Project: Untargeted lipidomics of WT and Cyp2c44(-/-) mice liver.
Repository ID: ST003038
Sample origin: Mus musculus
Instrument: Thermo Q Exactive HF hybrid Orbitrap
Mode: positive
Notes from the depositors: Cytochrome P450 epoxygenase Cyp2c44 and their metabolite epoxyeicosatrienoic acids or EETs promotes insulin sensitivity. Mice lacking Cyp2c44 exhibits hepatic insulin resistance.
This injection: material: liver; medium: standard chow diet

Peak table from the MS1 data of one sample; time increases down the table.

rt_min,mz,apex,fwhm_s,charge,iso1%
4.61,372.2287,1.1e6,4,-,-
4.64,506.2534,1.4e6,4,-,-
4.64,503.4315,1.1e6,4,-,-
4.64,530.2871,9.9e5,4,-,-
4.64,486.3785,9.9e5,54,1,31
4.66,362.2691,4.1e6,4,1,23
4.66,604.3609,2.1e6,8,1,33
4.66,456.3678,1.0e6,40,-,-
4.66,500.2734,9.8e5,6,-,-
4.68,403.2325,9.6e6,6,1,21
4.68,420.2590,1.9e6,22,1,21
4.68,314.2689,1.4e6,13,-,-
4.70,416.3522,1.3e6,6,-,-
4.70,425.2145,1.1e6,6,-,-
4.72,528.3080,4.7e6,7,1,30
4.72,440.2769,1.0e6,7,1,29
4.73,301.2163,1.8e6,9,1,16
4.73,395.3156,1.1e6,20,1,25
4.73,328.3212,1.0e6,7,-,-
4.73,364.2517,9.6e5,6,-,-
4.77,570.3557,6.2e6,6,1,34
4.77,634.4535,1.1e6,7,1,35
4.79,618.3776,1.3e6,8,1,36
4.81,383.3632,3.1e6,9,1,25
4.81,297.2790,2.4e6,9,1,19
4.81,342.2639,1.9e6,6,-,-
4.81,470.3835,1.4e6,40,1,35
4.81,314.3055,1.3e6,8,-,-
4.81,590.4266,1.1e6,7,1,37
4.83,508.3393,5.7e6,8,1,30
4.83,383.2793,1.1e6,8,-,-
4.85,504.3081,6.6e6,6,1,31
4.85,438.3575,4.3e6,6,1,28
4.85,426.3573,1.7e6,7,1,31
4.85,596.3709,1.6e6,6,-,-
4.85,302.3055,1.4e6,6,-,-
4.85,546.3987,1.3e6,7,1,37
4.87,330.3369,5.1e6,6,1,21
4.87,326.3783,3.7e6,5,1,23
4.89,299.2582,2.0e6,18,1,19
4.89,502.3734,1.3e6,9,1,33
4.90,508.3035,1.7e6,5,1,27
4.90,383.3156,1.2e6,8,-,-
4.92,284.3313,4.7e6,7,1,21
4.92,317.2476,3.6e6,7,1,22
4.92,528.3080,2.5e6,7,1,29
4.92,440.3731,2.4e6,8,1,28
4.92,306.2640,2.3e6,4,-,-
4.92,289.2374,2.1e6,4,-,-
4.92,419.3133,1.7e6,12,-,-
4.92,354.3365,1.0e6,7,-,-
4.94,414.3576,9.2e6,11,1,26
4.94,397.3310,4.2e6,12,1,23
4.94,229.1952,2.4e6,5,-,-
4.94,467.4316,1.4e6,7,-,-
4.94,708.4093,1.1e6,18,1,39
4.94,458.3473,1.1e6,17,1,27
4.96,466.2922,1.2e6,5,1,35
4.98,309.2787,6.5e6,11,1,22
4.98,518.3204,5.6e6,6,1,24
4.98,991.6727,4.8e6,4,1,54
4.98,351.3255,3.9e6,6,1,23
4.98,570.3556,2.5e6,5,1,40
4.98,369.3361,1.6e6,6,-,-
4.98,534.2943,1.5e6,6,-,-
4.99,392.3520,4.3e6,6,1,26
4.99,592.3245,1.9e6,9,1,35
4.99,592.3783,1.5e6,4,-,-
4.99,390.2670,1.3e6,6,-,-
4.99,407.2932,1.1e6,6,-,-
4.99,317.2110,9.8e5,6,-,-
5.01,372.3106,2.5e6,10,1,23
5.01,506.3593,1.4e6,6,1,40
5.01,293.2475,1.4e6,10,-,-
5.01,430.3524,1.3e6,19,1,25
5.03,754.4515,2.3e6,8,1,39
5.03,652.3826,1.6e6,9,1,38
5.05,740.4355,2.8e6,9,1,36
5.05,444.3680,1.3e6,13,1,30
5.05,998.5088,1.3e6,24,-,-
5.05,596.3720,1.0e6,4,-,-
5.07,399.3581,8.2e6,6,1,23
5.07,504.3078,4.0e6,6,1,27
5.07,610.3724,1.3e6,8,1,35
5.09,528.3079,1.4e6,5,-,-
5.09,365.3050,9.1e5,26,-,-
5.11,202.2162,2.6e6,76,-,-
5.11,666.3985,1.5e6,7,1,36
5.12,303.2320,8.6e6,7,1,23
5.12,408.3235,8.2e6,5,1,24
5.12,256.2271,4.2e6,5,-,-
5.12,314.2688,2.2e6,5,-,-
5.12,367.3206,1.9e6,8,-,-
5.14,384.3470,8.0e6,6,1,24
5.14,572.3711,5.8e6,5,1,36
5.14,331.2262,1.4e6,5,-,-
5.14,313.2736,1.3e6,8,-,-
5.14,626.3670,1.2e6,7,-,-
5.14,704.4146,1.2e6,9,1,38
5.16,317.2474,2.5e6,6,1,25
5.16,622.3721,2.3e6,7,1,36
5.16,333.2762,1.7e6,4,-,-
5.16,698.3886,1.7e6,7,1,34
5.16,367.2605,1.1e6,10,-,-
5.16,316.2845,9.9e5,6,-,-
5.18,618.3944,3.8e6,5,1,40
5.18,636.3875,3.3e6,7,1,36
5.18,394.2771,2.1e6,4,1,32
5.18,484.3992,1.7e6,5,1,27
5.18,528.3906,1.2e6,5,-,-
5.18,736.4406,1.1e6,8,-,-
5.18,640.3809,1.1e6,6,-,-
5.19,596.3555,6.3e6,5,1,31
5.19,544.3362,5.8e6,4,1,31
5.19,1043.7034,4.7e6,4,1,52
5.19,372.2892,3.3e6,4,1,26
5.19,402.3573,2.8e6,5,1,27
5.19,560.3109,2.0e6,3,-,-
5.19,650.4028,1.4e6,5,1,33
5.21,610.3723,2.4e6,5,-,-
5.23,496.2715,5.6e6,7,1,23
5.23,496.4173,3.3e6,9,1,32
5.24,493.5917,6.1e6,6,-,-
5.24,499.1089,5.0e6,6,-,-
5.24,493.6143,5.0e6,6,-,-
5.24,494.5865,1.7e6,4,-,-
5.24,300.9878,1.2e6,8,-,-
5.24,500.1204,1.1e6,4,-,-
5.25,426.3570,6.0e6,8,1,27
5.25,1486.9994,2.9e6,5,1,97
5.25,247.9134,1.6e6,5,2,29
5.25,568.3595,1.6e6,6,1,52
5.25,247.9216,1.2e6,5,-,-
5.27,492.3242,5.9e6,6,1,28
5.27,1013.6545,2.4e6,7,-,-
5.27,478.3284,1.8e6,7,1,39
5.27,970.6291,1.7e6,4,-,-
5.27,475.2948,1.5e6,4,-,-
5.29,530.3229,3.2e6,5,-,-
5.29,285.2210,3.1e6,6,-,-
5.29,690.3694,9.0e5,9,-,-
5.31,1075.6926,7.7e6,4,1,51
5.31,534.2941,5.3e6,4,1,24
5.31,309.2421,3.7e6,4,-,-
5.31,554.3081,1.8e6,4,-,-
5.31,479.4325,1.3e6,4,-,-
5.31,718.4297,1.1e6,13,1,38
5.31,624.3866,1.0e6,6,-,-
5.33,602.3425,6.9e6,4,1,31
5.33,418.3671,5.3e6,4,1,29
5.33,425.3732,4.0e6,4,-,-
5.33,341.3048,1.9e6,4,-,-
5.33,618.3175,1.9e6,4,-,-
5.33,680.4132,1.6e6,7,1,43
5.33,384.3468,1.4e6,8,-,-
5.33,416.3365,1.4e6,6,1,23
5.33,487.3530,1.3e6,4,1,35
5.33,634.3701,1.2e6,5,-,-
5.33,744.4456,1.1e6,5,1,49
5.34,311.2942,5.5e6,6,-,-
5.34,584.3547,2.9e6,5,1,33
5.34,572.3705,2.4e6,4,1,29
5.34,690.3963,1.8e6,5,1,40
5.34,426.3929,1.4e6,6,-,-
5.34,732.4454,1.2e6,5,1,37
5.34,692.4148,1.1e6,6,-,-
5.36,485.2891,8.8e6,4,1,29
5.36,444.3676,2.6e6,7,1,32
5.36,598.3685,2.3e6,4,-,-
5.36,674.4042,1.6e6,7,1,47
5.36,523.2453,1.3e6,4,-,-
5.36,388.3420,1.1e6,5,-,-
5.37,966.5188,4.5e6,14,1,55
5.37,949.6254,3.3e6,5,1,53
5.37,1033.6467,3.1e6,5,1,55
5.37,476.2727,2.1e6,6,-,-
5.37,424.2437,1.7e6,5,2,67
5.37,301.2160,1.7e6,7,-,-
5.37,488.3243,1.3e6,5,-,-
5.37,1121.6988,1.2e6,4,-,-
5.37,523.4565,1.1e6,8,-,-
5.37,286.3102,1.0e6,10,-,-
5.39,1360.8613,3.6e6,4,1,67
5.39,379.3201,3.1e6,9,1,26
5.39,313.2732,2.9e6,6,1,18
5.39,490.3884,2.5e6,5,1,32
5.39,436.2811,2.3e6,6,1,27
5.39,662.4030,1.8e6,8,1,35
5.41,982.6850,5.0e6,5,1,53
5.41,414.3571,3.0e6,6,1,24
5.41,482.3240,2.7e6,4,-,-
5.41,664.4202,1.4e6,8,1,32
5.41,551.3796,1.4e6,6,-,-
5.41,1047.6629,1.2e6,6,1,57
5.41,348.2891,1.2e6,4,-,-
5.42,1050.7474,3.7e6,4,1,65
5.42,644.4095,3.5e6,4,1,37
5.42,532.3498,1.3e6,4,-,-
5.42,688.4194,1.2e6,10,1,40
5.44,303.2317,9.2e6,6,1,22
